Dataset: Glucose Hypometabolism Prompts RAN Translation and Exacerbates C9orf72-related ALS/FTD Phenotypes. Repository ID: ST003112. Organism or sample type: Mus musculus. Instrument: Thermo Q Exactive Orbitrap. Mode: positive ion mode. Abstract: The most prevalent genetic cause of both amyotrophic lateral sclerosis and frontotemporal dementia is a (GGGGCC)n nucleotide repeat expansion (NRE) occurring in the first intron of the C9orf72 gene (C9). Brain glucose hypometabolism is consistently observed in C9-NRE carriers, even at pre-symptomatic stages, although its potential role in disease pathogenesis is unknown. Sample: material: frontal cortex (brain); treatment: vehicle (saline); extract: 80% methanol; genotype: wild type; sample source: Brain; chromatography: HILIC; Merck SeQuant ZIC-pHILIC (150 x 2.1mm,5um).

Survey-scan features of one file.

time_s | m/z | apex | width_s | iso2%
715 | 105.042 | 2.0e6 | 16 | -
717 | 171.112 | 2.4e6 | 20 | -
717 | 325.042 | 8.3e5 | 13 | -
717 | 191.065 | 5.1e5 | 23 | -
721 | 242.641 | 4.7e5 | 22 | -
722 | 428.035 | 4.5e6 | 13 | 3
722 | 233.112 | 4.5e6 | 12 | 1
722 | 205.154 | 5.9e5 | 16 | -
724 | 335.072 | 7.0e5 | 11 | -
724 | 262.102 | 5.1e5 | 24 | -
727 | 447.066 | 1.8e6 | 12 | 3
728 | 608.086 | 9.1e5 | 15 | 6
731 | 175.143 | 7.9e5 | 9 | -
733 | 349.053 | 3.7e6 | 11 | 2
733 | 137.045 | 1.0e6 | 14 | -
737 | 204.086 | 6.3e6 | 10 | 1
738 | 186.075 | 1.6e6 | 10 | -
738 | 138.054 | 7.6e5 | 11 | -
739 | 83.060 | 2.3e6 | 63 | -
741 | 248.052 | 6.9e5 | 14 | -
741 | 231.025 | 4.7e5 | 14 | -
742 | 144.982 | 1.1e6 | 52 | 43
742 | 213.015 | 5.2e5 | 12 | -
743 | 324.058 | 1.0e6 | 14 | -
760 | 103.086 | 6.3e5 | 25 | -
761 | 255.096 | 7.2e5 | 35 | -
765 | 437.132 | 5.6e5 | 13 | 4
766 | 147.076 | 1.9e6 | 7 | -
774 | 123.055 | 1.6e6 | 284 | -
775 | 171.112 | 1.1e6 | 10 | -
779 | 147.076 | 2.2e6 | 14 | -
779 | 118.086 | 1.4e6 | 355 | -
783 | 189.159 | 1.9e7 | 16 | -
783 | 364.063 | 9.6e6 | 11 | 2
783 | 171.112 | 1.1e6 | 15 | -
783 | 152.056 | 7.1e5 | 11 | -
783 | 386.045 | 6.0e5 | 14 | -
786 | 147.076 | 2.3e6 | 20 | -
789 | 584.086 | 1.0e6 | 14 | 5
800 | 277.102 | 1.5e7 | 13 | 2
800 | 83.060 | 1.8e6 | 21 | -
800 | 171.112 | 9.3e5 | 10 | -
808 | 163.132 | 4.8e6 | 92 | -
815 | 613.156 | 1.7e6 | 14 | 9
815 | 191.138 | 6.9e5 | 16 | -
820 | 171.112 | 9.3e5 | 18 | -
821 | 83.060 | 1.8e6 | 16 | -
834 | 147.076 | 1.7e6 | 15 | -
834 | 171.112 | 1.0e6 | 15 | -
834 | 144.982 | 8.1e5 | 254 | -
834 | 136.061 | 7.5e5 | 48 | -
836 | 238.037 | 7.3e5 | 12 | 5
837 | 163.132 | 4.8e6 | 19 | -
837 | 133.097 | 9.0e5 | 17 | -
841 | 83.060 | 1.9e6 | 25 | -
845 | 246.180 | 2.3e6 | 17 | 1
845 | 171.112 | 1.1e6 | 14 | -
846 | 305.096 | 7.4e6 | 11 | 2
846 | 327.078 | 3.0e6 | 13 | 2
846 | 631.168 | 1.0e6 | 10 | 6
849 | 163.132 | 4.8e6 | 21 | -
851 | 355.017 | 1.9e6 | 13 | 3
852 | 372.044 | 5.2e5 | 14 | -
854 | 83.060 | 1.9e6 | 12 | -
854 | 171.112 | 1.0e6 | 10 | -
856 | 161.128 | 1.1e7 | 18 | -
856 | 144.101 | 1.4e6 | 18 | -
863 | 83.060 | 1.6e6 | 9 | -
867 | 444.029 | 1.6e6 | 14 | 3
870 | 171.112 | 1.0e6 | 14 | -
872 | 147.076 | 1.3e6 | 14 | -
880 | 83.060 | 1.4e6 | 19 | -
883 | 132.101 | 6.9e5 | 65 | -
884 | 132.076 | 1.3e6 | 51 | -
892 | 156.076 | 5.9e5 | 41 | -
895 | 147.112 | 1.5e7 | 16 | -
895 | 148.115 | 9.9e5 | 16 | -
896 | 130.086 | 2.7e6 | 16 | -
899 | 171.112 | 1.0e6 | 128 | -
906 | 130.159 | 1.6e6 | 375 | -
918 | 464.079 | 1.3e6 | 13 | 4
918 | 171.149 | 6.7e5 | 9 | -
919 | 83.060 | 1.5e6 | 27 | -
924 | 175.118 | 4.4e7 | 27 | -
926 | 83.060 | 1.5e6 | 6 | -
926 | 176.116 | 6.3e5 | 27 | -
927 | 171.148 | 7.2e5 | 130 | -
935 | 123.055 | 1.6e6 | 94 | -
935 | 114.091 | 1.5e6 | 371 | -
936 | 158.153 | 9.1e5 | 423 | -
940 | 83.060 | 1.5e6 | 115 | -
940 | 132.076 | 1.1e6 | 110 | -
940 | 112.086 | 6.5e5 | 283 | -
973 | 136.061 | 6.8e5 | 126 | -
978 | 132.101 | 7.1e5 | 126 | -
996 | 105.042 | 6.5e5 | 117 | -
1026 | 123.055 | 1.5e6 | 18 | -
1040 | 171.112 | 8.6e5 | 49 | -
1048 | 123.055 | 1.5e6 | 12 | -
1048 | 118.086 | 1.3e6 | 12 | -
1052 | 163.132 | 5.6e6 | 177 | -
1696 | 124.086 | 9.8e6 | 6 | -
1696 | 123.079 | 4.5e6 | 8 | -
